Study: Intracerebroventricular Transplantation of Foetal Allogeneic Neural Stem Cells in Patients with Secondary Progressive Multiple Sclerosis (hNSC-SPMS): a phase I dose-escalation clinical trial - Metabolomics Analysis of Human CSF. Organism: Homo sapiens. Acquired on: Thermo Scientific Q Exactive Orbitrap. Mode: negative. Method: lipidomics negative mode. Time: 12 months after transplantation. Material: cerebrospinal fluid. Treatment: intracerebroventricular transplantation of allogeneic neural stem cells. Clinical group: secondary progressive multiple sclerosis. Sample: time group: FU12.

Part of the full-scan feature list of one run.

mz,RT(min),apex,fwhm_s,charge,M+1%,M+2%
157.0350,2.44,2.1e4,4,-,-,-
638.0347,2.45,1.2e5,4,-,-,-
239.1638,2.45,5.9e4,7,-,-,-
238.9572,2.45,4.9e4,5,-,-,-
241.1810,2.45,4.4e4,9,-,-,-
573.0904,2.45,4.1e4,7,-,-,-
224.3790,2.45,1.1e5,5,-,-,-
463.0957,2.45,9.7e4,7,-,-,-
418.9592,2.45,8.5e4,5,-,-,-
238.6764,2.45,7.9e4,6,-,-,-
683.0931,2.45,5.9e4,6,-,-,-
316.0578,2.45,5.6e4,3,-,-,-
283.9946,2.45,5.1e4,5,-,-,-
284.9915,2.45,5.1e4,5,-,-,-
301.0411,2.46,7.0e4,6,-,-,-
575.1072,2.46,6.7e4,7,-,-,-
213.1492,2.46,6.1e4,12,-,-,-
391.0197,2.46,4.9e4,4,-,-,-
527.0202,2.46,4.9e4,5,-,-,-
506.0520,2.46,4.8e4,19,-,-,-
284.0854,2.46,4.5e4,6,-,-,-
467.2865,2.46,4.5e4,8,-,-,-
371.1208,2.46,4.0e4,5,-,-,-
317.0547,2.46,3.9e4,3,-,-,-
137.0263,2.46,2.2e4,4,-,-,-
141.0158,2.47,1.2e5,2,-,-,-
150.9877,2.47,1.0e5,4,-,-,-
157.0973,2.47,5.5e4,128,-,-,-
578.0681,2.47,4.3e4,4,-,-,-
277.2177,2.48,7.4e4,2,-,-,-
259.1189,2.48,6.6e4,3,-,-,-
305.1977,2.48,5.6e4,20,-,-,-
645.0659,2.48,5.6e4,4,-,-,-
464.0967,2.48,4.6e4,3,-,-,-
453.0377,2.48,4.6e4,2,-,-,-
203.0291,2.48,2.9e4,2,-,-,-
495.0672,2.48,4.1e4,2,-,-,-
152.0706,2.48,3.8e4,11,-,-,-
327.2331,2.49,6.7e4,8,-,-,-
303.0032,2.49,4.7e4,2,-,-,-
270.2523,2.49,4.2e4,7,-,-,-
226.1437,2.49,3.3e4,2,-,-,-
227.0039,2.50,1.1e5,18,-,-,-
327.0941,2.50,6.6e4,3,-,-,-
613.0758,2.50,9.7e4,2,1,44,-
525.0412,2.50,4.7e4,9,-,-,-
302.0226,2.50,4.0e4,3,-,-,-
228.1599,2.51,6.9e4,11,-,-,-
286.1668,2.51,4.2e4,2,-,-,-
422.8556,2.51,3.2e4,3,-,-,-
172.0968,2.51,2.8e4,3,-,-,-
439.0689,2.52,8.4e4,2,-,-,-
182.0818,2.52,4.1e4,5,-,-,-
238.6766,2.53,1.1e5,9,-,-,-
451.0236,2.53,6.3e4,11,-,-,-
150.9877,2.54,1.2e5,10,-,-,-
224.6705,2.54,7.7e4,5,-,-,-
685.1697,2.56,1.1e5,7,-,-,-
500.0736,2.56,1.0e5,7,-,-,-
530.1057,2.56,9.9e4,6,-,-,-
243.0356,2.56,9.7e4,13,-,-,-
223.6759,2.56,9.2e4,11,-,-,-
526.0916,2.56,9.1e4,8,-,-,-
271.0130,2.56,8.1e4,15,-,-,-
225.3779,2.56,7.3e4,14,-,-,-
222.3162,2.56,5.2e4,11,-,-,-
141.0657,2.56,4.1e4,12,-,-,-
499.0721,2.58,1.2e5,13,-,-,-
1134.2243,2.58,1.1e5,5,-,-,-
242.1758,2.58,9.5e4,12,-,-,-
905.2290,2.58,8.8e4,8,-,-,-
171.1017,2.58,7.7e4,12,-,-,-
151.0125,2.59,9.8e4,5,-,-,-
501.0691,2.59,9.7e4,12,-,-,-
168.0400,2.59,8.7e4,7,-,-,-
851.2205,2.59,7.3e4,5,-,-,-
579.1800,2.59,6.4e4,10,-,-,-
149.1986,2.59,5.8e4,5,-,-,-
358.9935,2.59,5.6e4,14,-,-,-
393.0706,2.61,1.1e5,7,-,-,-
316.0577,2.61,9.3e4,15,-,-,-
909.1871,2.61,7.7e4,10,-,-,-
165.2616,2.61,7.4e4,7,-,-,-
254.2205,2.61,7.0e4,9,-,-,-
849.2198,2.62,8.0e4,8,-,-,-
179.0558,2.63,8.2e4,7,-,-,-
267.2329,2.65,4.4e4,6,-,-,-
215.0092,2.66,5.2e4,5,-,-,-
659.0267,2.67,1.1e5,15,-,-,-
1004.2155,2.67,7.4e4,4,-,-,-
236.9918,2.67,6.2e4,8,-,-,-
202.9868,2.67,3.7e4,6,-,-,-
701.0756,2.68,6.4e4,4,-,-,-
195.1134,2.68,5.3e4,7,-,-,-
531.0467,2.69,1.1e5,3,-,-,-
274.9721,2.69,1.0e5,12,-,-,-
333.1383,2.69,9.0e4,8,-,-,-
181.0975,2.69,6.4e4,15,-,-,-
421.0483,2.70,9.8e4,6,-,-,-
585.0991,2.70,9.5e4,9,-,-,-
